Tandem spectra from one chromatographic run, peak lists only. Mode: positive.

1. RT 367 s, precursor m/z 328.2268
strong (>30%): 86.8786 117.0664 123.1183 125.0538 133.0612 140.0495 141.0523 143.0853 151.0714 157.1017 160.0540 181.0639 189.0422 191.1441 196.0850 199.1424 205.0899 215.0614 220.0548 227.0745 233.0696 255.1418 258.1964 258.9933 260.1734 262.1514 269.1940 281.1946 285.1499 289.9591 296.1599 305.1877 306.1829 309.0991 317.1661 326.2509

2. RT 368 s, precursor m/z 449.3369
strong (>30%): 323.2021 367.3347 375.1775 383.1493 383.2997 413.3407 431.2711 431.3578 447.2760
medium (5-30%): 93.0678 109.1004 110.0722 121.0643 126.1600 147.1151 148.1186 165.0859 170.0789 181.0504 181.1592 217.0770 241.0859 249.1431 262.2189 270.2365 275.1069 287.2338 339.2508 342.2339 363.1973 367.3660 384.1588 385.3456 389.3174 410.1021 427.2380

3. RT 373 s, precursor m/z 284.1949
strong (>30%): 95.0811 109.0970 114.1325 135.1190 141.1229 153.0640 159.1159 171.1133 181.1547 183.1154 189.0364 193.1633 194.1077 205.0781 209.9520 213.1564 217.0444 217.2321 227.0891 243.1281 244.9296 247.1711 249.0709 251.0789 252.1270 261.2398 262.1252 264.1549 265.0818 267.1109 277.0875 282.1628 282.2430

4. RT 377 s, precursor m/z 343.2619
strong (>30%): 183.1341 200.1624 307.2715 341.2062
medium (5-30%): 95.0868 109.0678 131.0801 148.1207 152.0560 153.1254 161.0749 165.1290 171.1151 188.0616 193.0995 195.0264 202.0566 205.1606 215.0637 215.8408 219.0338 225.1615 225.8938 230.0647 266.8245 270.1737 273.9785 289.0440 299.2064 301.1418 303.1943 308.2925 309.1808 325.2118 327.2320 341.2635

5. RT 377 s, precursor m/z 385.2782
strong (>30%): 123.1136 146.0690 165.0676 167.0835 194.1047 202.0566 214.0463 225.0540 232.0827 238.2661 244.1793 246.9394 256.8575 262.1184 262.1773 269.0985 273.1457 274.1103 276.1901 285.2096 306.3387 308.1947 313.1479 318.9008 325.1580 330.1366 333.2721 343.2206 345.2182 354.1839 367.2278 368.0712 368.2086 370.2632 370.2914 383.2174

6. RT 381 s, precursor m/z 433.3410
strong (>30%): 123.0807 125.0559 129.0693 153.0543 154.9982 181.0933 193.1902 195.1463 207.1384 214.0147 219.2146 225.1321 229.1514 230.9294 247.2027 249.1152 256.1344 279.1855 283.1669 292.8024 295.0408 295.1565 319.8582 337.2119 357.1949 365.2100 383.3244 394.6525 397.2441 399.3358 401.0557 413.2980 414.3031 418.3314 431.2739 431.3202

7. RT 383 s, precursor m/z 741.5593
strong (>30%): 107.0528 153.0887 206.0569 209.1568 234.1438 271.1629 311.1265 346.2694 351.0749 364.2770 375.2456 376.2481 396.2036 399.2022 401.2266 404.2463 433.2954 449.2675 461.1484 739.4071
medium (5-30%): 124.9868 131.0643 158.1008 184.1241 199.9097 220.1873 243.0551 249.1621 299.2191 347.2743 395.3207 421.2561 447.2197 515.7037 527.6269 555.3380

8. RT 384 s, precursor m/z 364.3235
strong (>30%): 234.1458
medium (5-30%): 193.1423 222.1445 235.1477 346.2712 347.2609
weak (<5%): 164.1030 192.1411 208.1290 262.1723 329.2450

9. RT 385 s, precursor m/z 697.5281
strong (>30%): 86.0272 119.0818 135.1144 148.1015 151.0736 161.0903 173.1186 207.1383 219.0930 247.1431 249.0836 273.1724 281.1408 315.1768 331.2090 341.2145 355.2189 365.2059 366.1155 375.2458 385.1773 386.2531 387.2501 387.2894 388.2650 389.2883 393.1197 402.2281 419.2040 440.2186 446.2649 450.2342 469.2961 496.7584 526.3203 677.3187

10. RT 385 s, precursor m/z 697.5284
strong (>30%): 107.1311 130.9938 137.0578 163.0693 173.0820 181.0530 191.0779 195.1407 199.1367 203.1022 207.1183 211.0581 219.0342 247.1367 255.0494 262.1833 271.1172 277.1805 295.0749 299.1653 309.1813 323.2449 331.0419 332.2307 353.2487 375.2487 385.1759 387.2439 389.2582 408.2097 461.2641 485.2730 539.2844 558.2969 651.0587 695.3871

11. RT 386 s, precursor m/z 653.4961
strong (>30%): 104.0736 137.0554 149.1255 173.0184 203.0880 204.1502 204.2241 205.0726 214.1079 217.0827 221.1187 225.1888 251.1765 267.1013 287.0246 292.1352 293.1635 295.1706 304.1140 307.1863 309.1701 313.1731 319.2711 331.2217 343.2227 346.2694 347.2766 357.2009 357.9362 419.1810 471.1995 475.5600 554.3210 597.3101 611.3763 619.3963

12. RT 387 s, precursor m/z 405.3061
strong (>30%): 111.1187 123.0807 149.0963 155.0651 162.0948 179.1061 181.0531 197.0945 211.0610 219.1285 226.9454 238.9583 241.1291 249.1906 257.1164 267.1469 275.1531 283.2037 290.6812 291.3297 297.2258 317.2154 322.0260 326.2182 331.1829 331.2243 363.1923 365.6513 370.1826 377.2156 381.2386 385.2283 386.7728 396.1841 402.1885 403.2444

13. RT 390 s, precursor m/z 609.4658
strong (>30%): 97.0257 100.0802 117.0683 119.0838 121.0991 147.1221 151.0710 159.1158 193.0470 199.1448 201.1721 225.0630 245.1849 248.1356 274.0873 289.1794 303.1979 313.1868 315.1375 317.2005 331.2250 339.2208 343.1617 365.1941 365.9590 376.2685 392.2201 411.2144 424.8335 432.1833 434.1259 452.9659 594.3555 597.1098 607.2701 607.3779

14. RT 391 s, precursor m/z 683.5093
strong (>30%): 137.0949 149.0549 171.1159 174.0993 193.0195 193.1356 215.1457 227.1221 235.1462 254.0775 257.1960 261.1465 270.3212 271.1333 276.0614 305.1697 331.1539 346.2734 357.7252 374.2980 375.1154 375.2419 375.3059 377.1766 379.3171 421.2560 437.2419 463.2535 481.0615 494.0826 562.3859 593.3616 597.9130 622.3494 679.8796 680.3144

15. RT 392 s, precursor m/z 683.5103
strong (>30%): 125.0463 132.0920 158.1187 171.1103 175.0714 213.0902 229.1428 231.1264 241.1326 265.0663 283.2042 286.1480 287.1567 295.1712 307.1939 313.1786 317.1309 325.1341 325.1882 331.2272 334.2696 346.2891 349.2434 357.2052 361.2771 371.2200 372.2118 374.2997 386.1905 524.8067 553.3474 567.2451 568.5968 666.4095 673.6632 681.4217

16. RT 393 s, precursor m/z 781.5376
strong (>30%): 105.0692 126.9035 135.0824 197.1368 211.0556 245.1515 267.1637 290.1051 305.0836 312.1286 331.2236 333.1280 333.2115 339.2036 364.2072 364.2756 364.3553 372.2617 373.1753 375.2617 376.8955 391.2169 395.2386 397.2363 467.3676 485.2876 529.3027 570.1782 595.3526 621.3436 697.3983 734.7827 778.4570 778.5203 779.4019 779.4470

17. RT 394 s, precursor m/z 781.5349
strong (>30%): 153.0481 177.0560 179.0677 191.0672 193.0807 207.1020 234.1456 258.1166 261.1181 269.1875 272.1672 289.1769 306.1377 313.1771 344.6945 346.2667 350.1700 377.2509 380.2566 386.2568 387.2470 403.0516 411.2076 413.2300 439.2177 459.1940 485.3018 490.2336 535.3132 541.3115 546.2589 574.3200 694.3529 733.3965 779.4340 779.5253

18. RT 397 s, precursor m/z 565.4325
strong (>30%): 155.0725 191.1078 297.1783 341.2581 362.9218 384.2286 479.3137 482.2840 517.3405 521.3224 549.3535 563.3288
medium (5-30%): 140.1457 150.1428 157.0363 195.0609 195.1017 199.0914 234.1185 275.1228 275.3044 288.1142 291.1966 297.9806 298.1489 298.1799 320.1744 343.2759 354.2101 389.0808 430.9138 466.7980 486.7832 519.2723 554.8074 563.8446

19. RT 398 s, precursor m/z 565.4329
strong (>30%): 297.1782 366.2986 497.3297 521.3232 549.3635 563.3347
medium (5-30%): 56.9460 135.0789 145.1004 146.1030 147.1199 171.0627 199.1017 243.1329 265.1372 267.1177 286.1049 316.1034 319.2285 349.2056 367.2253 367.2858 385.7480 396.1881 455.2781 481.3327 482.2963 486.5164 491.3087 522.3220 522.4058 540.8155 550.3517 562.2449 562.3935 563.8694

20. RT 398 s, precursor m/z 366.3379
strong (>30%): 234.1454 286.3098 308.2978 364.2781
medium (5-30%): 99.0794 119.0819 139.0689 139.9599 151.0982 190.0833 193.1469 194.1485 208.9469 209.1340 222.1415 223.1536 235.1504 240.1844 253.8811 257.1228 262.1738 266.2012 270.3174 275.9559 300.9155 324.3310 327.2327 328.3533 331.2629 333.8725 346.1922 346.2791 350.2515 351.3027 352.3293 363.2956

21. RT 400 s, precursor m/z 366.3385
strong (>30%): 234.1442 364.2792
medium (5-30%): 130.0821 143.0853 145.0968 149.0187 151.0029 151.0910 159.1162 161.1284 164.1169 170.1075 170.1257 176.1223 177.1300 185.1737 193.1398 197.1282 208.0705 208.1251 222.1470 246.8869 249.9139 255.1005 262.1756 269.1776 277.1873 279.1724 287.0653 287.3066 298.2666 302.1772 307.8742 316.8542 344.8199 346.2694

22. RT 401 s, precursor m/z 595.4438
strong (>30%): 104.9690 117.0664 131.1010 140.0471 154.0656 163.1076 169.0786 181.0533 215.0323 215.1403 229.1246 233.1458 237.0764 247.1278 264.8750 275.1170 303.2368 314.6722 316.1744 316.7622 319.1470 324.2373 331.2017 333.1277 339.0714 344.7498 347.1857 377.0984 401.1159 402.2128 449.2430 502.3195 507.2471 514.3361 545.1104 593.3686

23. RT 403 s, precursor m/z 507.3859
strong (>30%): 102.0673 105.0662 116.0736 121.1081 141.0711 143.8671 159.1187 161.1360 167.0840 175.9875 183.1130 193.1027 221.1099 233.0181 244.1364 249.1216 259.1214 267.2154 273.1858 277.1541 299.2125 301.8139 305.1424 317.1766 324.1117 397.2030 398.6919 414.2073 443.1092 449.7829 459.3130 464.3171 467.2728 485.0252 491.2472 505.3260

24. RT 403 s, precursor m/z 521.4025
strong (>30%): 105.0689 124.9958 127.0289 134.0709 157.0742 169.1044 174.1284 187.1124 207.1127 213.1335 215.0821 219.0995 235.0580 235.1374 247.0119 247.1246 251.1441 263.1738 265.2313 271.1272 280.1009 299.1678 317.1766 337.6654 343.2214 349.1574 369.6584 387.7835 407.2094 419.2411 426.2056 481.3613 496.2489 503.3323 507.5114 519.3155

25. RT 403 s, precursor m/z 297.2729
strong (>30%): 97.1043 110.1014 111.0243 119.0841 128.0133 149.1304 155.0280 156.0382 158.9630 159.1161 169.1199 179.0902 188.1375 189.0203 193.1608 201.1274 203.0938 209.1456 215.1343 221.1188 231.1745 231.2018 241.1942 253.1460 254.2333 258.1611 258.2806 265.1373 267.0885 270.1809 277.1939 279.2280 281.2507 295.2216 295.7421

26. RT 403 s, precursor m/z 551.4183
strong (>30%): 95.0851 115.0531 123.1161 155.1024 156.0705 172.0651 173.0455 173.1319 199.0919 214.9155 215.1139 217.1210 223.1329 226.0828 227.2094 233.1153 239.1092 244.1395 311.2498 314.8521 329.1654 358.1474 360.0255 363.9219 369.8344 373.2141 399.1530 425.2406 480.2637 484.8192 497.2603 514.0831 536.3217 543.7634 549.1699 549.3527

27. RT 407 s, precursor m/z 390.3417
strong (>30%): 250.1770 261.2050 262.1772
medium (5-30%): 136.0698 192.1301 221.1765 251.1786 260.1945 262.2063 263.1820 278.2076 293.1952 302.2075 303.2078 330.2721 372.2856 373.2926 388.2425
weak (<5%): 108.0373 150.0882 178.1186 207.1566 220.1662 234.0896 236.1572 263.2347 264.1808 276.1865 279.2069 285.1288 290.2044 294.1983 301.1984 309.0761 316.2249 374.2951

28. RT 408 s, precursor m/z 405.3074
strong (>30%): 253.1395 289.1764
medium (5-30%): 254.1436 290.1805
weak (<5%): 307.1883 403.2447

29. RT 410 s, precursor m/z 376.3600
strong (>30%): 95.0501 133.0634 147.1151 175.0357 177.0770 178.1220 179.1381 195.1325 207.1299 207.1557 208.1796 213.1242 224.1121 232.1045 234.1403 237.0762 242.9406 271.1599 288.1352 297.1814 297.2294 301.1391 313.1240 314.1744 314.8733 331.2667 333.1619 340.9612 345.6741 346.2590 350.0691 351.0753 360.2635 371.1753 373.2304 374.2982

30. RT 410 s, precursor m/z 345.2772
strong (>30%): 106.0852 133.0612 141.0215 143.0673 152.0220 152.9510 159.1187 181.1255 187.0498 217.0330 221.1218 230.1015 233.0940 240.2246 241.1972 251.0509 265.1599 270.3076 282.1346 285.2069 286.0949 291.2550 292.1694 297.1814 302.2220 304.1905 304.2599 310.3760 315.1947 343.1902 343.2297

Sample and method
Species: Cyanobacteria
Mass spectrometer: maXis
Preparation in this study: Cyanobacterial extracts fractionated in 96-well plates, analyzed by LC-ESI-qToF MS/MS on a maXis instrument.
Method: LC-ESI-qToF MS/MS, maXis
Study: Cyanobacteria
